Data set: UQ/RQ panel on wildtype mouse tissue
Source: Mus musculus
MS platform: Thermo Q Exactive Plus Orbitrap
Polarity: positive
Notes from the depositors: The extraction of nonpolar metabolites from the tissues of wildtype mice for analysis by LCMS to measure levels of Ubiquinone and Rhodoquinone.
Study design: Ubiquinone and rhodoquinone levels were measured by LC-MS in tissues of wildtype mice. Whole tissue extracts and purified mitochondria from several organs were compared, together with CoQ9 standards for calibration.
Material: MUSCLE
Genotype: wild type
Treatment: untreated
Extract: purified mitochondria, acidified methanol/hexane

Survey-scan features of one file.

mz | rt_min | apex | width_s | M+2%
914.732 | 9.23 | 1.2e4 | 2 | -
610.617 | 9.24 | 4.7e4 | 7 | -
753.512 | 9.24 | 2.2e4 | 25 | -
659.510 | 9.24 | 1.7e4 | 15 | -
835.574 | 9.24 | 1.7e4 | 4 | -
811.563 | 9.24 | 1.4e4 | 8 | -
818.605 | 9.24 | 1.4e4 | 4 | -
619.440 | 9.24 | 1.2e4 | 1 | -
791.555 | 9.24 | 1.2e4 | 2 | -
601.467 | 9.24 | 2.2e4 | 18 | -
881.643 | 9.24 | 1.4e4 | 4 | -
788.611 | 9.24 | 1.9e4 | 15 | -
738.540 | 9.24 | 1.3e4 | 14 | -
935.883 | 9.24 | 1.7e4 | 17 | -
638.614 | 9.25 | 2.3e4 | 1 | -
677.483 | 9.25 | 1.6e4 | 1 | -
774.585 | 9.25 | 1.5e4 | 12 | -
744.581 | 9.25 | 1.6e4 | 43 | -
693.473 | 9.25 | 1.5e4 | 3 | -
863.619 | 9.25 | 1.4e4 | 3 | -
790.581 | 9.25 | 1.3e4 | 9 | -
943.714 | 9.25 | 1.4e4 | 5 | -
751.526 | 9.26 | 2.3e4 | 8 | -
667.642 | 9.26 | 1.5e4 | 8 | -
673.530 | 9.26 | 1.5e4 | 1 | -
746.559 | 9.26 | 1.3e4 | 11 | -
792.590 | 9.27 | 1.9e4 | 5 | -
690.529 | 9.27 | 1.7e4 | 11 | -
648.472 | 9.27 | 1.5e4 | 3 | -
642.371 | 9.27 | 3.0e4 | 8 | -
773.433 | 9.27 | 3.0e4 | 18 | -
935.704 | 9.27 | 2.6e4 | 12 | 97
910.697 | 9.27 | 2.3e4 | 10 | -
817.447 | 9.27 | 2.3e4 | 3 | -
793.600 | 9.27 | 2.0e4 | 8 | -
730.423 | 9.27 | 1.9e4 | 5 | -
760.579 | 9.27 | 1.8e4 | 36 | -
649.438 | 9.27 | 1.7e4 | 2 | -
892.689 | 9.27 | 1.7e4 | 48 | -
677.480 | 9.27 | 1.6e4 | 1 | -
611.354 | 9.27 | 1.6e4 | 1 | -
841.678 | 9.27 | 1.4e4 | 2 | -
967.690 | 9.27 | 1.4e4 | 2 | -
908.684 | 9.27 | 1.3e4 | 3 | -
610.631 | 9.27 | 4.7e4 | 2 | -
923.753 | 9.27 | 4.2e4 | 7 | 36
613.615 | 9.27 | 4.0e4 | 116 | -
922.736 | 9.27 | 4.0e4 | 7 | -
917.703 | 9.27 | 3.1e4 | 26 | -
883.679 | 9.27 | 2.9e4 | 18 | -
870.711 | 9.27 | 2.9e4 | 1 | -
907.668 | 9.27 | 2.5e4 | 3 | -
879.608 | 9.27 | 2.3e4 | 27 | -
835.573 | 9.27 | 1.8e4 | 9 | -
933.694 | 9.27 | 1.8e4 | 5 | -
843.694 | 9.27 | 1.8e4 | 2 | -
817.470 | 9.27 | 1.7e4 | 4 | -
886.702 | 9.27 | 1.7e4 | 5 | -
791.555 | 9.27 | 1.6e4 | 6 | -
865.670 | 9.27 | 1.5e4 | 3 | -
881.639 | 9.27 | 1.4e4 | 6 | -
775.580 | 9.27 | 1.3e4 | 2 | -
842.677 | 9.27 | 1.3e4 | 4 | -
655.382 | 9.27 | 1.2e4 | 13 | -
638.618 | 9.28 | 2.6e4 | 15 | -
913.720 | 9.28 | 2.2e4 | 3 | -
836.580 | 9.28 | 1.6e4 | 7 | -
702.524 | 9.28 | 1.7e4 | 2 | -
865.665 | 9.29 | 1.6e4 | 1 | -
661.503 | 9.30 | 2.1e4 | 29 | -
732.556 | 9.30 | 2.0e4 | 15 | -
647.454 | 9.30 | 1.2e4 | 2 | -
894.708 | 9.30 | 3.5e4 | 11 | -
867.690 | 9.30 | 3.1e4 | 31 | -
891.693 | 9.30 | 2.2e4 | 1 | -
707.488 | 9.30 | 1.4e4 | 11 | -
843.674 | 9.30 | 1.4e4 | 2 | -
872.731 | 9.30 | 1.4e4 | 5 | -
610.618 | 9.30 | 5.0e4 | 1 | -
751.522 | 9.30 | 1.8e4 | 1 | -
624.604 | 9.30 | 1.4e4 | 21 | -
945.725 | 9.30 | 1.3e4 | 4 | -
733.544 | 9.30 | 1.3e4 | 10 | -
673.526 | 9.30 | 1.2e4 | 2 | -
677.487 | 9.31 | 1.7e4 | 5 | -
764.558 | 9.31 | 1.3e4 | 10 | -
880.624 | 9.32 | 1.5e4 | 11 | -
767.532 | 9.32 | 1.9e4 | 52 | -
763.553 | 9.32 | 1.3e4 | 2 | -
865.658 | 9.32 | 1.2e4 | 1 | -
885.696 | 9.33 | 2.7e4 | 4 | -
702.536 | 9.33 | 2.0e4 | 9 | -
649.444 | 9.33 | 1.8e4 | 3 | -
858.666 | 9.33 | 1.6e4 | 3 | -
836.586 | 9.33 | 1.5e4 | 4 | -
673.536 | 9.33 | 1.4e4 | 2 | -
619.434 | 9.33 | 1.3e4 | 3 | -
899.749 | 9.33 | 1.3e4 | 2 | -
700.559 | 9.33 | 1.7e4 | 25 | -
693.474 | 9.33 | 1.5e4 | 2 | -
938.724 | 9.34 | 1.5e4 | 5 | -
674.507 | 9.34 | 1.3e4 | 3 | -
935.724 | 9.34 | 2.0e4 | 2 | -
649.448 | 9.34 | 1.6e4 | 1 | -
689.524 | 9.34 | 1.5e4 | 5 | -
925.748 | 9.34 | 1.4e4 | 3 | -
792.585 | 9.34 | 2.0e4 | 4 | -
777.580 | 9.34 | 1.4e4 | 16 | -
776.579 | 9.34 | 1.3e4 | 7 | -
702.528 | 9.35 | 1.8e4 | 1 | -
648.471 | 9.35 | 1.5e4 | 2 | -
941.718 | 9.35 | 1.3e4 | 8 | -
817.453 | 9.35 | 2.1e4 | 1 | -
710.510 | 9.35 | 1.9e4 | 39 | -
610.618 | 9.36 | 4.7e4 | 5 | -
920.716 | 9.36 | 3.2e4 | 31 | -
871.720 | 9.36 | 2.8e4 | 19 | -
898.748 | 9.36 | 2.5e4 | 11 | -
891.688 | 9.36 | 2.5e4 | 7 | -
935.701 | 9.36 | 2.3e4 | 2 | -
713.443 | 9.36 | 1.8e4 | 29 | -
943.716 | 9.36 | 1.6e4 | 6 | -
732.551 | 9.36 | 1.9e4 | 2 | -
649.439 | 9.36 | 1.7e4 | 1 | -
673.528 | 9.36 | 1.5e4 | 3 | -
633.454 | 9.36 | 1.3e4 | 4 | -
647.467 | 9.36 | 1.3e4 | 4 | -
669.423 | 9.37 | 2.1e4 | 3 | -
939.730 | 9.37 | 1.5e4 | 3 | -
819.597 | 9.37 | 1.3e4 | 4 | -
792.596 | 9.37 | 1.9e4 | 1 | -
701.407 | 9.38 | 4.9e4 | 15 | -
625.400 | 9.38 | 2.9e4 | 122 | -
933.692 | 9.38 | 1.8e4 | 11 | -
649.440 | 9.38 | 1.6e4 | 1 | -
705.513 | 9.38 | 1.5e4 | 8 | -
643.518 | 9.38 | 1.5e4 | 22 | -
865.670 | 9.38 | 1.4e4 | 7 | -
939.723 | 9.38 | 1.3e4 | 1 | -
687.548 | 9.38 | 1.2e4 | 4 | -
727.462 | 9.38 | 1.8e4 | 3 | -
669.432 | 9.38 | 1.7e4 | 1 | -
693.470 | 9.38 | 1.4e4 | 2 | -
706.509 | 9.38 | 1.3e4 | 4 | -
659.521 | 9.38 | 1.2e4 | 2 | -
702.521 | 9.39 | 1.7e4 | 1 | -
792.583 | 9.39 | 1.7e4 | 3 | -
677.490 | 9.39 | 1.6e4 | 1 | -
880.625 | 9.40 | 1.3e4 | 2 | -
649.450 | 9.40 | 1.6e4 | 1 | -
730.565 | 9.40 | 1.8e4 | 2 | -
677.480 | 9.40 | 1.5e4 | 3 | -
689.528 | 9.41 | 1.5e4 | 2 | -
899.735 | 9.41 | 1.3e4 | 1 | -
610.632 | 9.41 | 5.0e4 | 2 | -
793.595 | 9.41 | 1.7e4 | 4 | -
645.503 | 9.41 | 1.7e4 | 5 | -
881.636 | 9.41 | 1.6e4 | 1 | -
622.436 | 9.41 | 1.3e4 | 8 | -
814.640 | 9.41 | 1.3e4 | 9 | -
733.547 | 9.41 | 1.2e4 | 4 | -
788.608 | 9.41 | 1.8e4 | 11 | -
749.542 | 9.41 | 1.3e4 | 10 | -
619.438 | 9.41 | 1.3e4 | 3 | -
945.722 | 9.41 | 1.2e4 | 7 | -
631.552 | 9.42 | 3.6e4 | 73 | -
907.668 | 9.42 | 2.6e4 | 19 | -
611.621 | 9.42 | 2.5e4 | 14 | -
885.698 | 9.42 | 2.3e4 | 2 | -
713.441 | 9.42 | 1.9e4 | 3 | -
632.651 | 9.42 | 1.7e4 | 3 | -
774.448 | 9.42 | 1.7e4 | 1 | -
817.470 | 9.42 | 1.6e4 | 4 | -
791.558 | 9.42 | 1.5e4 | 5 | -
721.496 | 9.42 | 1.4e4 | 3 | -
841.684 | 9.42 | 1.3e4 | 1 | -
811.561 | 9.42 | 1.3e4 | 6 | -
912.706 | 9.42 | 1.3e4 | 1 | -
661.509 | 9.43 | 1.8e4 | 2 | -
909.694 | 9.44 | 3.6e4 | 30 | -
817.448 | 9.44 | 2.0e4 | 17 | -
912.711 | 9.44 | 2.0e4 | 11 | -
792.594 | 9.44 | 1.8e4 | 1 | -
775.576 | 9.44 | 1.7e4 | 18 | -
863.619 | 9.44 | 1.5e4 | 5 | -
854.579 | 9.44 | 1.3e4 | 2 | -
693.471 | 9.44 | 1.3e4 | 2 | -
764.555 | 9.44 | 1.4e4 | 2 | -
633.452 | 9.44 | 1.3e4 | 3 | -
811.572 | 9.44 | 1.3e4 | 2 | -
669.423 | 9.44 | 2.1e4 | 7 | -
687.431 | 9.44 | 1.3e4 | 1 | -
938.729 | 9.44 | 1.3e4 | 2 | -
610.618 | 9.45 | 4.7e4 | 1 | -
819.589 | 9.45 | 1.4e4 | 4 | -
939.738 | 9.45 | 1.4e4 | 3 | -
907.663 | 9.45 | 2.0e4 | 2 | -
925.744 | 9.45 | 1.4e4 | 2 | -
861.597 | 9.45 | 1.4e4 | 4 | -
863.629 | 9.45 | 1.3e4 | 1 | -
